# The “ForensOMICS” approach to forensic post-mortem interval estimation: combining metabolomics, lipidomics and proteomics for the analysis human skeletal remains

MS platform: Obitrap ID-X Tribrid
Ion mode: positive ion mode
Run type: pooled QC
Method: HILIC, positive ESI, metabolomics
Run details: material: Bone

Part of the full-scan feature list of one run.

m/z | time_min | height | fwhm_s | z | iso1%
420.311 | 2.63 | 1.9e5 | 5 | - | -
393.311 | 2.63 | 1.6e5 | 2 | - | -
541.262 | 2.63 | 1.6e5 | 2 | - | -
497.235 | 2.63 | 1.5e5 | 2 | - | -
298.176 | 2.63 | 1.4e5 | 7 | - | -
818.508 | 2.63 | 1.4e5 | 5 | - | -
336.253 | 2.63 | 1.3e5 | 7 | - | -
412.269 | 2.63 | 9.8e4 | 3 | - | -
817.643 | 2.63 | 9.7e4 | 15 | - | -
252.123 | 2.63 | 8.6e4 | 4 | - | -
379.249 | 2.64 | 3.6e5 | 4 | - | -
370.736 | 2.64 | 3.2e5 | 3 | 2 | 28
166.086 | 2.64 | 2.4e5 | 5 | - | -
826.520 | 2.64 | 2.2e5 | 6 | - | -
562.343 | 2.64 | 1.3e5 | 8 | - | -
414.321 | 2.64 | 1.3e5 | 13 | - | -
964.713 | 2.64 | 1.3e5 | 15 | - | -
309.215 | 2.64 | 1.1e5 | 4 | - | -
313.237 | 2.65 | 4.2e5 | 3 | - | -
173.461 | 2.65 | 3.9e5 | 5 | - | -
641.777 | 2.65 | 3.8e5 | 2 | - | -
292.227 | 2.65 | 3.7e5 | 4 | - | -
306.206 | 2.65 | 3.6e5 | 5 | - | -
968.165 | 2.65 | 3.5e5 | 3 | - | -
278.211 | 2.65 | 2.6e5 | 4 | - | -
860.665 | 2.65 | 2.6e5 | 11 | 1 | 47
904.692 | 2.65 | 2.5e5 | 36 | - | -
680.805 | 2.65 | 2.3e5 | 4 | - | -
491.875 | 2.65 | 2.3e5 | 2 | - | -
948.718 | 2.65 | 2.2e5 | 5 | - | -
392.749 | 2.65 | 1.9e5 | 5 | - | -
550.418 | 2.65 | 1.7e5 | 40 | - | -
290.211 | 2.65 | 1.6e5 | 5 | - | -
332.331 | 2.65 | 1.6e5 | 3 | - | -
115.086 | 2.65 | 1.4e5 | 3 | - | -
394.353 | 2.65 | 1.3e5 | 3 | - | -
377.232 | 2.65 | 1.2e5 | 5 | - | -
788.608 | 2.65 | 1.1e5 | 31 | - | -
519.042 | 2.66 | 4.1e5 | 2 | 3 | 94
471.796 | 2.66 | 4.0e5 | 4 | - | -
932.137 | 2.66 | 2.1e5 | 2 | - | -
453.786 | 2.66 | 2.1e5 | 3 | - | -
552.483 | 2.66 | 1.0e5 | 15 | - | -
412.306 | 2.67 | 9.0e4 | 5 | - | -
301.284 | 2.68 | 4.1e5 | 3 | - | -
454.353 | 2.68 | 3.6e5 | 3 | - | -
828.516 | 2.68 | 3.6e5 | 5 | 1 | 58
872.541 | 2.68 | 3.2e5 | 5 | 1 | 51
274.274 | 2.68 | 2.6e5 | 3 | - | -
505.891 | 2.68 | 2.4e5 | 38 | 2 | 48
230.211 | 2.68 | 2.1e5 | 2 | - | -
827.022 | 2.68 | 1.9e5 | 5 | - | -
143.081 | 2.68 | 1.8e5 | 3 | - | -
186.076 | 2.68 | 1.6e5 | 18 | - | -
414.762 | 2.68 | 1.6e5 | 4 | - | -
316.186 | 2.68 | 1.5e5 | 9 | - | -
132.102 | 2.68 | 1.2e5 | 3 | - | -
301.187 | 2.68 | 1.1e5 | 4 | - | -
648.380 | 2.69 | 3.9e5 | 4 | 1 | 28
560.327 | 2.69 | 3.8e5 | 3 | - | -
440.337 | 2.69 | 2.9e5 | 5 | - | -
692.406 | 2.69 | 2.9e5 | 4 | 1 | 36
819.511 | 2.69 | 2.7e5 | 11 | - | -
916.567 | 2.69 | 2.7e5 | 3 | - | -
484.363 | 2.69 | 2.5e5 | 6 | 1 | 25
736.432 | 2.69 | 2.3e5 | 3 | - | -
264.195 | 2.69 | 2.2e5 | 6 | - | -
516.301 | 2.69 | 2.1e5 | 4 | - | -
294.206 | 2.69 | 1.8e5 | 8 | - | -
960.594 | 2.69 | 1.8e5 | 5 | - | -
311.169 | 2.69 | 1.6e5 | 3 | - | -
286.274 | 2.69 | 1.5e5 | 3 | - | -
811.501 | 2.69 | 1.5e5 | 3 | - | -
472.275 | 2.69 | 1.3e5 | 5 | - | -
339.264 | 2.69 | 1.3e5 | 2 | - | -
436.775 | 2.69 | 8.9e4 | 3 | - | -
340.210 | 2.69 | 8.2e4 | 2 | - | -
225.123 | 2.70 | 3.6e5 | 4 | - | -
115.050 | 2.70 | 3.0e5 | 3 | - | -
242.150 | 2.70 | 2.0e5 | 4 | - | -
528.406 | 2.70 | 1.6e5 | 6 | - | -
265.116 | 2.70 | 1.0e5 | 3 | - | -
182.190 | 2.71 | 1.7e5 | 3 | - | -
399.247 | 2.71 | 8.2e4 | 3 | - | -
280.190 | 2.72 | 3.3e5 | 5 | - | -
159.076 | 2.72 | 1.1e5 | 2 | - | -
421.260 | 2.72 | 1.1e5 | 3 | - | -
189.052 | 2.72 | 1.1e5 | 2 | - | -
309.155 | 2.72 | 1.0e5 | 5 | - | -
144.065 | 2.72 | 1.0e5 | 3 | - | -
357.238 | 2.72 | 8.0e4 | 2 | - | -
328.267 | 2.72 | 6.8e4 | 2 | - | -
198.127 | 2.73 | 1.4e5 | 3 | - | -
780.457 | 2.73 | 1.1e5 | 4 | - | -
369.275 | 2.73 | 7.7e4 | 4 | - | -
305.222 | 2.73 | 7.6e4 | 3 | - | -
298.139 | 2.74 | 1.2e5 | 9 | - | -
256.165 | 2.74 | 1.1e5 | 5 | - | -
443.273 | 2.74 | 9.8e4 | 3 | - | -
352.148 | 2.74 | 8.6e4 | 5 | - | -
474.291 | 2.74 | 6.0e4 | 5 | - | -
342.213 | 2.74 | 5.5e4 | 5 | - | -
155.154 | 2.75 | 1.4e5 | 4 | - | -
239.139 | 2.75 | 1.1e5 | 4 | - | -
356.279 | 2.75 | 9.6e4 | 9 | - | -
140.070 | 2.75 | 8.2e4 | 8 | - | -
364.248 | 2.75 | 7.5e4 | 3 | - | -
512.415 | 2.75 | 7.2e4 | 13 | - | -
212.118 | 2.76 | 2.8e5 | 3 | - | -
330.166 | 2.76 | 2.6e5 | 4 | - | -
820.013 | 2.76 | 2.3e5 | 11 | - | -
858.601 | 2.76 | 2.2e5 | 3 | - | -
832.635 | 2.76 | 1.9e5 | 5 | - | -
481.364 | 2.76 | 1.7e5 | 4 | - | -
255.134 | 2.76 | 1.7e5 | 3 | - | -
728.588 | 2.76 | 1.6e5 | 36 | 1 | 50
640.535 | 2.76 | 1.5e5 | 15 | - | -
905.695 | 2.76 | 1.4e5 | 12 | - | -
482.405 | 2.76 | 1.3e5 | 43 | - | -
949.721 | 2.76 | 1.3e5 | 15 | - | -
596.509 | 2.76 | 1.2e5 | 21 | - | -
570.457 | 2.76 | 1.2e5 | 7 | - | -
817.643 | 2.76 | 1.1e5 | 13 | - | -
744.582 | 2.76 | 1.1e5 | 13 | - | -
663.453 | 2.76 | 1.0e5 | 9 | - | -
568.478 | 2.76 | 9.3e4 | 7 | - | -
468.389 | 2.76 | 8.6e4 | 6 | - | -
700.556 | 2.76 | 8.5e4 | 11 | - | -
349.248 | 2.76 | 7.9e4 | 3 | - | -
921.690 | 2.76 | 7.8e4 | 5 | - | -
518.316 | 2.76 | 7.3e4 | 7 | - | -
442.230 | 2.76 | 7.2e4 | 5 | - | -
524.451 | 2.76 | 6.1e4 | 10 | - | -
246.242 | 2.76 | 6.0e4 | 3 | - | -
203.102 | 2.76 | 5.8e4 | 3 | - | -
444.280 | 2.76 | 5.8e4 | 3 | - | -
280.165 | 2.76 | 5.4e4 | 2 | - | -
257.149 | 2.77 | 2.7e5 | 5 | - | -
227.139 | 2.77 | 1.7e5 | 7 | - | -
260.222 | 2.77 | 1.6e5 | 3 | - | -
366.228 | 2.77 | 1.3e5 | 5 | - | -
170.970 | 2.77 | 9.6e4 | 5 | - | -
267.206 | 2.77 | 8.2e4 | 3 | - | -
886.050 | 2.77 | 7.6e4 | 5 | - | -
497.358 | 2.77 | 7.6e4 | 7 | - | -
167.118 | 2.77 | 7.5e4 | 4 | - | -
327.166 | 2.77 | 7.2e4 | 3 | - | -
877.663 | 2.77 | 7.0e4 | 9 | - | -
452.394 | 2.77 | 5.7e4 | 7 | - | -
409.270 | 2.78 | 3.0e5 | 4 | 1 | 26
245.070 | 2.78 | 2.4e5 | 3 | - | -
153.066 | 2.78 | 1.6e5 | 5 | - | -
449.624 | 2.78 | 1.4e5 | 5 | - | -
355.259 | 2.78 | 1.4e5 | 5 | - | -
398.203 | 2.78 | 8.0e4 | 4 | - | -
150.128 | 2.78 | 7.2e4 | 6 | - | -
416.214 | 2.78 | 6.4e4 | 5 | - | -
537.535 | 2.78 | 6.1e4 | 6 | - | -
199.107 | 2.78 | 2.6e5 | 5 | - | -
431.311 | 2.78 | 2.4e5 | 4 | - | -
220.096 | 2.78 | 1.7e5 | 4 | - | -
185.128 | 2.78 | 1.6e5 | 4 | - | -
173.092 | 2.78 | 1.5e5 | 4 | - | -
120.081 | 2.78 | 1.3e5 | 3 | - | -
216.134 | 2.78 | 8.3e4 | 5 | - | -
279.131 | 2.78 | 7.5e4 | 7 | - | -
331.161 | 2.78 | 7.1e4 | 3 | - | -
178.122 | 2.78 | 5.5e4 | 3 | - | -
323.232 | 2.79 | 1.7e5 | 3 | - | -
876.660 | 2.79 | 1.3e5 | 42 | - | -
413.239 | 2.79 | 1.3e5 | 3 | - | -
612.504 | 2.79 | 1.1e5 | 9 | - | -
250.180 | 2.79 | 1.1e5 | 9 | - | -
196.096 | 2.79 | 1.0e5 | 2 | - | -
594.946 | 2.79 | 9.2e4 | 11 | - | -
290.207 | 2.79 | 9.1e4 | 5 | - | -
496.420 | 2.79 | 8.4e4 | 10 | - | -
656.530 | 2.79 | 8.3e4 | 29 | - | -
383.193 | 2.79 | 7.6e4 | 3 | - | -
381.275 | 2.79 | 7.5e4 | 8 | - | -
166.122 | 2.79 | 6.4e4 | 4 | - | -
216.195 | 2.80 | 2.6e5 | 4 | - | -
427.389 | 2.80 | 2.6e5 | 4 | 1 | 44
357.177 | 2.80 | 1.3e5 | 5 | - | -
303.202 | 2.80 | 1.1e5 | 7 | - | -
379.159 | 2.80 | 1.1e5 | 3 | - | -
804.489 | 2.80 | 9.3e4 | 9 | - | -
171.113 | 2.80 | 7.8e4 | 6 | - | -
285.228 | 2.80 | 6.5e4 | 3 | - | -
128.070 | 2.80 | 6.0e4 | 6 | - | -
238.143 | 2.81 | 3.4e5 | 3 | - | -
259.165 | 2.81 | 2.0e5 | 5 | - | -
197.092 | 2.81 | 1.3e5 | 4 | - | -
167.106 | 2.81 | 1.2e5 | 6 | - | -
173.128 | 2.81 | 8.7e4 | 3 | - | -
500.358 | 2.81 | 8.5e4 | 10 | - | -
473.299 | 2.82 | 1.8e5 | 5 | - | -
327.008 | 2.82 | 1.6e5 | 14 | - | -
169.097 | 2.82 | 1.0e5 | 6 | - | -
278.175 | 2.82 | 7.8e4 | 9 | - | -
458.958 | 2.83 | 1.1e5 | 4 | - | -
502.984 | 2.83 | 8.4e4 | 6 | - | -
253.191 | 2.83 | 8.0e4 | 6 | - | -
266.175 | 2.83 | 7.5e4 | 7 | - | -
122.036 | 2.83 | 7.0e4 | 2 | - | -
473.633 | 2.83 | 6.2e4 | 5 | - | -
229.118 | 2.83 | 6.2e4 | 5 | - | -
180.102 | 2.83 | 5.3e4 | 10 | - | -
556.441 | 2.83 | 5.3e4 | 8 | - | -
410.171 | 2.84 | 1.8e5 | 4 | - | -
721.506 | 2.84 | 1.3e5 | 14 | - | -
116.070 | 2.84 | 1.1e5 | 11 | - | -
125.071 | 2.84 | 8.5e4 | 7 | - | -
441.234 | 2.84 | 8.1e4 | 5 | - | -
417.296 | 2.84 | 6.5e4 | 3 | - | -
507.244 | 2.85 | 2.2e5 | 3 | - | -
184.108 | 2.85 | 1.4e5 | 9 | - | -
282.142 | 2.85 | 9.4e4 | 5 | - | -
463.217 | 2.85 | 8.5e4 | 5 | - | -
217.097 | 2.85 | 6.9e4 | 2 | - | -
666.130 | 2.85 | 6.7e4 | 11 | - | -
103.955 | 2.85 | 6.1e4 | 6 | - | -
133.086 | 2.85 | 5.5e4 | 14 | - | -
243.206 | 2.86 | 4.0e5 | 3 | - | -
204.123 | 2.86 | 3.8e5 | 4 | - | -
323.169 | 2.86 | 2.6e5 | 5 | - | -
250.116 | 2.86 | 2.5e5 | 4 | - | -
284.160 | 2.86 | 2.3e5 | 5 | - | -
494.653 | 2.86 | 2.2e5 | 5 | - | -
210.123 | 2.86 | 2.0e5 | 5 | - | -
310.237 | 2.86 | 1.9e5 | 6 | - | -
244.190 | 2.86 | 1.5e5 | 5 | - | -
341.243 | 2.86 | 1.4e5 | 4 | - | -
487.975 | 2.86 | 1.4e5 | 3 | 3 | 96
280.126 | 2.86 | 1.3e5 | 4 | - | -
517.659 | 2.86 | 1.3e5 | 3 | - | -
224.100 | 2.86 | 1.2e5 | 5 | - | -
138.055 | 2.86 | 9.8e4 | 5 | - | -
369.213 | 2.86 | 7.4e4 | 3 | - | -
327.264 | 2.86 | 7.3e4 | 3 | - | -
258.144 | 2.86 | 7.0e4 | 3 | - | -
469.862 | 2.86 | 6.8e4 | 4 | - | -
141.138 | 2.86 | 6.6e4 | 3 | - | -
466.292 | 2.86 | 5.5e4 | 4 | - | -
167.118 | 2.86 | 5.4e4 | 3 | - | -
103.086 | 2.86 | 5.3e4 | 9 | - | -
251.185 | 2.87 | 6.2e4 | 13 | - | -
480.426 | 2.87 | 6.1e4 | 3 | - | -
238.116 | 2.88 | 3.3e5 | 9 | - | -
502.649 | 2.88 | 1.1e5 | 5 | - | -
301.187 | 2.88 | 1.0e5 | 3 | - | -
219.174 | 2.88 | 9.8e4 | 4 | - | -
198.123 | 2.88 | 9.8e4 | 12 | - | -
384.296 | 2.88 | 9.4e4 | 13 | - | -
322.201 | 2.88 | 9.2e4 | 6 | - | -
325.248 | 2.88 | 8.4e4 | 2 | - | -
492.816 | 2.88 | 8.2e4 | 11 | - | -
372.224 | 2.88 | 7.9e4 | 7 | - | -
216.088 | 2.88 | 7.3e4 | 2 | - | -
298.186 | 2.88 | 7.2e4 | 13 | - | -
369.177 | 2.88 | 7.1e4 | 3 | - | -
338.168 | 2.88 | 6.3e4 | 3 | - | -
297.242 | 2.88 | 5.9e4 | 5 | - | -
238.079 | 2.88 | 5.8e4 | 3 | - | -
554.392 | 2.88 | 5.1e4 | 10 | - | -
239.100 | 2.89 | 8.1e4 | 9 | - | -
296.123 | 2.89 | 6.6e4 | 9 | - | -
532.337 | 2.89 | 6.4e4 | 5 | - | -
815.076 | 2.89 | 5.9e4 | 4 | - | -
358.295 | 2.90 | 2.0e5 | 5 | - | -
199.071 | 2.90 | 1.5e5 | 4 | - | -
174.112 | 2.90 | 1.1e5 | 5 | - | -
454.265 | 2.90 | 7.0e4 | 3 | - | -
399.358 | 2.91 | 3.4e5 | 5 | 1 | 20
582.705 | 2.91 | 2.9e5 | 5 | - | -
114.055 | 2.91 | 1.3e5 | 5 | - | -
539.717 | 2.91 | 1.3e5 | 7 | - | -
276.155 | 2.91 | 1.1e5 | 3 | - | -
568.363 | 2.91 | 1.1e5 | 4 | - | -
183.112 | 2.91 | 9.7e4 | 9 | - | -
142.050 | 2.91 | 9.5e4 | 3 | - | -
274.274 | 2.91 | 8.6e4 | 10 | - | -
312.155 | 2.91 | 7.6e4 | 11 | - | -
269.053 | 2.91 | 7.5e4 | 3 | - | -
425.311 | 2.91 | 6.9e4 | 13 | - | -
130.086 | 2.92 | 1.8e5 | 4 | - | -
172.097 | 2.92 | 1.3e5 | 5 | - | -
129.138 | 2.92 | 9.6e4 | 3 | - | -
877.663 | 2.92 | 5.7e4 | 3 | - | -
208.133 | 2.92 | 5.5e4 | 3 | - | -
821.013 | 2.93 | 1.5e5 | 7 | - | -
110.060 | 2.93 | 9.7e4 | 3 | - | -
636.779 | 2.93 | 7.9e4 | 10 | 3 | 149
614.483 | 2.93 | 7.7e4 | 13 | - | -
184.985 | 2.93 | 7.7e4 | 15 | - | -
424.363 | 2.93 | 7.0e4 | 29 | - | -
142.086 | 2.93 | 6.5e4 | 9 | - | -
430.264 | 2.93 | 6.4e4 | 6 | - | -
178.122 | 2.93 | 6.4e4 | 9 | - | -
437.236 | 2.93 | 6.3e4 | 6 | - | -
277.191 | 2.93 | 6.2e4 | 7 | - | -
124.039 | 2.94 | 4.2e5 | 2 | - | -
313.248 | 2.94 | 4.2e5 | 4 | 1 | 16
327.227 | 2.94 | 3.7e5 | 4 | 1 | 20
907.561 | 2.94 | 3.6e5 | 3 | 2 | 127
300.289 | 2.94 | 3.1e5 | 3 | - | -
835.585 | 2.94 | 2.7e5 | 3 | - | -
799.556 | 2.94 | 2.4e5 | 8 | - | -
568.029 | 2.94 | 2.3e5 | 5 | - | -
350.169 | 2.94 | 1.8e5 | 4 | - | -
282.279 | 2.94 | 1.7e5 | 3 | - | -
236.164 | 2.94 | 1.7e5 | 5 | - | -
328.186 | 2.94 | 1.6e5 | 5 | - | -
626.731 | 2.94 | 1.5e5 | 6 | - | -
139.123 | 2.94 | 1.4e5 | 5 | - | -
483.878 | 2.94 | 1.0e5 | 16 | - | -
858.601 | 2.94 | 9.7e4 | 6 | - | -
524.708 | 2.94 | 9.2e4 | 6 | - | -
822.572 | 2.94 | 8.5e4 | 9 | - | -
269.074 | 2.94 | 8.4e4 | 3 | - | -
609.387 | 2.94 | 8.1e4 | 12 | - | -
793.064 | 2.94 | 8.0e4 | 9 | - | -
865.596 | 2.94 | 7.8e4 | 13 | - | -
568.477 | 2.94 | 7.0e4 | 17 | - | -
246.206 | 2.94 | 6.9e4 | 3 | - | -
292.127 | 2.94 | 5.7e4 | 5 | - | -
514.390 | 2.94 | 5.5e4 | 11 | - | -
187.107 | 2.94 | 5.4e4 | 4 | - | -
305.157 | 2.94 | 5.3e4 | 4 | - | -
173.458 | 2.95 | 3.9e5 | 6 | - | -
155.081 | 2.95 | 3.7e5 | 3 | - | -
131.162 | 2.95 | 3.2e5 | 5 | - | -
929.575 | 2.95 | 3.1e5 | 5 | 2 | 86
173.462 | 2.95 | 2.6e5 | 3 | - | -
858.100 | 2.95 | 2.3e5 | 2 | - | -
326.232 | 2.95 | 1.8e5 | 7 | - | -
254.113 | 2.95 | 1.5e5 | 7 | - | -
393.210 | 2.95 | 1.4e5 | 3 | - | -
344.243 | 2.95 | 1.2e5 | 5 | - | -
224.128 | 2.95 | 1.1e5 | 4 | - | -
469.361 | 2.95 | 1.0e5 | 25 | - | -
183.076 | 2.95 | 1.0e5 | 5 | - | -
130.162 | 2.95 | 8.0e4 | 7 | - | -
506.392 | 2.95 | 7.5e4 | 21 | - | -
512.822 | 2.95 | 7.4e4 | 5 | - | -
302.171 | 2.95 | 7.2e4 | 5 | - | -
206.165 | 2.95 | 7.2e4 | 3 | - | -
379.249 | 2.95 | 6.9e4 | 5 | - | -
789.612 | 2.95 | 6.3e4 | 6 | - | -
668.983 | 2.95 | 6.1e4 | 7 | - | -
362.254 | 2.96 | 4.0e5 | 5 | 1 | 27
191.092 | 2.96 | 1.2e5 | 4 | - | -
294.142 | 2.96 | 6.0e4 | 5 | - | -
401.215 | 2.96 | 5.8e4 | 3 | - | -
384.236 | 2.97 | 3.4e5 | 4 | - | -
160.097 | 2.97 | 2.5e5 | 5 | - | -
365.143 | 2.97 | 2.3e5 | 4 | - | -
286.176 | 2.97 | 1.8e5 | 6 | - | -
308.158 | 2.97 | 1.4e5 | 6 | - | -
286.139 | 2.97 | 1.4e5 | 5 | - | -
324.153 | 2.97 | 1.4e5 | 4 | - | -
166.086 | 2.97 | 1.0e5 | 5 | - | -
143.118 | 2.97 | 9.4e4 | 3 | - | -
156.065 | 2.97 | 7.1e4 | 3 | - | -
284.222 | 2.97 | 6.1e4 | 7 | - | -
410.171 | 2.97 | 5.7e4 | 3 | - | -
452.394 | 2.97 | 5.2e4 | 12 | - | -
343.161 | 2.98 | 2.4e5 | 5 | - | -
329.251 | 2.98 | 1.7e5 | 13 | - | -
930.578 | 2.98 | 1.1e5 | 5 | - | -
322.137 | 2.98 | 9.6e4 | 4 | - | -
170.096 | 2.98 | 8.6e4 | 2 | - | -
316.248 | 2.98 | 8.0e4 | 2 | - | -
626.397 | 2.99 | 3.6e5 | 7 | - | -
655.079 | 2.99 | 3.4e5 | 6 | 3 | 79
300.155 | 2.99 | 1.8e5 | 3 | - | -
951.588 | 2.99 | 1.7e5 | 6 | 2 | 90
973.602 | 2.99 | 1.2e5 | 6 | 2 | 141
372.275 | 2.99 | 1.2e5 | 5 | - | -
533.841 | 2.99 | 1.0e5 | 4 | - | -
242.175 | 2.99 | 1.0e5 | 3 | - | -
995.616 | 2.99 | 9.6e4 | 5 | - | -
421.169 | 2.99 | 7.5e4 | 5 | - | -
348.153 | 2.99 | 7.4e4 | 5 | - | -
167.106 | 2.99 | 7.3e4 | 5 | - | -
324.116 | 2.99 | 7.2e4 | 4 | - | -
252.095 | 2.99 | 7.1e4 | 3 | - | -
163.123 | 2.99 | 6.7e4 | 5 | - | -
685.564 | 2.99 | 6.1e4 | 9 | - | -
556.441 | 2.99 | 6.0e4 | 8 | - | -
358.208 | 2.99 | 5.8e4 | 6 | - | -
669.754 | 3.00 | 2.4e5 | 6 | 3 | 108
267.170 | 3.00 | 8.0e4 | 5 | - | -
256.129 | 3.00 | 7.1e4 | 13 | - | -
197.176 | 3.00 | 6.3e4 | 3 | - | -
381.239 | 3.00 | 5.6e4 | 3 | - | -
230.113 | 3.00 | 5.1e4 | 3 | - | -
103.086 | 3.01 | 3.8e5 | 2 | - | -
273.217 | 3.01 | 5.1e4 | 3 | - | -
197.128 | 3.02 | 4.2e5 | 3 | - | -
